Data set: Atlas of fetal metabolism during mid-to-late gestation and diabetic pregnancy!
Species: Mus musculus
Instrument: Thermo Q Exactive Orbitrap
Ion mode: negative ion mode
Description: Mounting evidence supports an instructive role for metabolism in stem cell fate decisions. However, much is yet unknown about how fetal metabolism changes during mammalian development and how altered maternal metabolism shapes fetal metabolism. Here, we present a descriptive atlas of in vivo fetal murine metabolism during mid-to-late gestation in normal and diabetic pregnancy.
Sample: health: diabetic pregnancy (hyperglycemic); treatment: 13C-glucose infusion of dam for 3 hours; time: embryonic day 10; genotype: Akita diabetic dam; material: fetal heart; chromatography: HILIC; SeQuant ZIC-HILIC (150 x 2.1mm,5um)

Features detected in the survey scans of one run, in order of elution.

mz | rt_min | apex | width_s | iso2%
214.9482 | 7.32 | 1.7e5 | 9 | -
215.0662 | 7.32 | 1.3e5 | 35 | -
182.0657 | 7.32 | 1.1e5 | 28 | -
277.0594 | 7.32 | 1.1e5 | 16 | -
506.1253 | 7.32 | 9.5e4 | 12 | -
237.0616 | 7.32 | 8.8e4 | 28 | -
194.9778 | 7.32 | 7.6e4 | 25 | -
359.1201 | 7.32 | 6.5e4 | 21 | -
313.1358 | 7.32 | 5.9e4 | 25 | -
216.9460 | 7.32 | 5.7e4 | 22 | -
234.0522 | 7.32 | 5.6e4 | 15 | -
527.0889 | 7.32 | 5.6e4 | 12 | -
220.9661 | 7.32 | 5.0e4 | 22 | -
206.0095 | 7.32 | 4.9e4 | 67 | -
353.0901 | 7.32 | 4.9e4 | 12 | -
316.1464 | 7.32 | 4.6e4 | 12 | -
184.8942 | 7.32 | 4.4e4 | 88 | -
136.0394 | 7.32 | 4.0e4 | 31 | -
221.0876 | 7.32 | 3.8e4 | 22 | -
123.9012 | 7.32 | 3.8e4 | 22 | -
224.0564 | 7.32 | 3.7e4 | 28 | -
505.1068 | 7.38 | 3.3e5 | 15 | -
185.0758 | 7.38 | 2.9e5 | 28 | -
366.1093 | 7.38 | 2.1e5 | 22 | -
369.1115 | 7.38 | 2.1e5 | 25 | -
370.1155 | 7.38 | 2.0e5 | 25 | -
180.0590 | 7.38 | 1.9e5 | 28 | -
118.0401 | 7.38 | 1.7e5 | 35 | -
364.0924 | 7.38 | 1.6e5 | 21 | -
181.0625 | 7.38 | 1.4e5 | 28 | -
242.0519 | 7.38 | 1.4e5 | 28 | -
330.0769 | 7.38 | 1.4e5 | 35 | -
105.0368 | 7.38 | 1.3e5 | 28 | -
404.1138 | 7.38 | 1.3e5 | 25 | -
114.0269 | 7.38 | 1.3e5 | 28 | -
318.0772 | 7.38 | 1.1e5 | 28 | -
432.1299 | 7.38 | 9.9e4 | 25 | -
123.0477 | 7.38 | 9.8e4 | 31 | -
102.0268 | 7.38 | 9.7e4 | 31 | -
371.1184 | 7.38 | 9.2e4 | 21 | -
372.1303 | 7.38 | 8.7e4 | 22 | -
115.0302 | 7.38 | 8.6e4 | 28 | -
120.0372 | 7.38 | 8.3e4 | 28 | -
436.1132 | 7.38 | 7.7e4 | 25 | -
379.1461 | 7.38 | 6.7e4 | 22 | -
88.0481 | 7.38 | 6.6e4 | 15 | -
162.0482 | 7.38 | 6.4e4 | 28 | -
407.0806 | 7.38 | 5.8e4 | 25 | -
376.1361 | 7.38 | 5.4e4 | 18 | -
408.0449 | 7.38 | 4.8e4 | 37 | -
248.0721 | 7.38 | 4.7e4 | 25 | -
372.1209 | 7.38 | 4.5e4 | 18 | -
163.0516 | 7.38 | 4.3e4 | 25 | -
529.1285 | 7.38 | 4.0e4 | 12 | -
103.0301 | 7.38 | 3.9e4 | 15 | -
334.1261 | 7.38 | 3.7e4 | 34 | -
460.1103 | 7.38 | 2.7e4 | 31 | -
123.9678 | 7.43 | 2.9e5 | 25 | -
630.1216 | 7.43 | 2.8e5 | 15 | -
755.1366 | 7.43 | 1.5e5 | 15 | -
131.0340 | 7.43 | 1.3e5 | 44 | -
440.0381 | 7.43 | 1.3e5 | 21 | -
182.9553 | 7.43 | 1.2e5 | 41 | -
880.1519 | 7.43 | 1.2e5 | 12 | -
167.0651 | 7.43 | 8.9e4 | 35 | -
112.0506 | 7.43 | 7.1e4 | 53 | -
95.0128 | 7.43 | 5.5e4 | 31 | -
126.0393 | 7.43 | 4.9e4 | 22 | -
585.1256 | 7.43 | 4.7e4 | 34 | -
222.0269 | 7.43 | 4.3e4 | 25 | -
243.0276 | 7.43 | 3.7e4 | 18 | -
73.0194 | 7.43 | 3.5e4 | 15 | -
241.2176 | 7.43 | 3.2e4 | 44 | -
164.0549 | 7.43 | 3.0e4 | 28 | -
246.9620 | 7.43 | 2.6e4 | 15 | -
194.0453 | 7.43 | 2.5e4 | 31 | -
163.9992 | 7.48 | 2.3e5 | 35 | -
374.0371 | 7.48 | 1.9e5 | 28 | -
309.0879 | 7.48 | 1.4e5 | 25 | -
182.9357 | 7.48 | 1.2e5 | 41 | -
999.1119 | 7.48 | 1.2e5 | 19 | -
167.9967 | 7.48 | 7.4e4 | 19 | -
80.9641 | 7.48 | 6.7e4 | 255 | -
125.9869 | 7.48 | 6.5e4 | 22 | -
106.9797 | 7.48 | 6.4e4 | 22 | -
312.0871 | 7.48 | 5.5e4 | 19 | -
95.9750 | 7.48 | 5.4e4 | 19 | -
197.9751 | 7.48 | 5.4e4 | 25 | -
72.0161 | 7.48 | 4.6e4 | 25 | -
149.9859 | 7.48 | 4.0e4 | 12 | -
184.9329 | 7.48 | 3.9e4 | 72 | -
291.0863 | 7.48 | 3.8e4 | 16 | -
184.0723 | 7.48 | 3.1e4 | 18 | -
94.9695 | 7.48 | 2.9e4 | 53 | -
99.0441 | 7.48 | 2.8e4 | 31 | -
124.0139 | 7.53 | 2.7e5 | 22 | -
124.0178 | 7.53 | 2.4e5 | 22 | 30
190.0140 | 7.53 | 1.5e5 | 22 | -
294.0963 | 7.53 | 1.2e5 | 19 | -
811.5900 | 7.53 | 9.4e4 | 13 | -
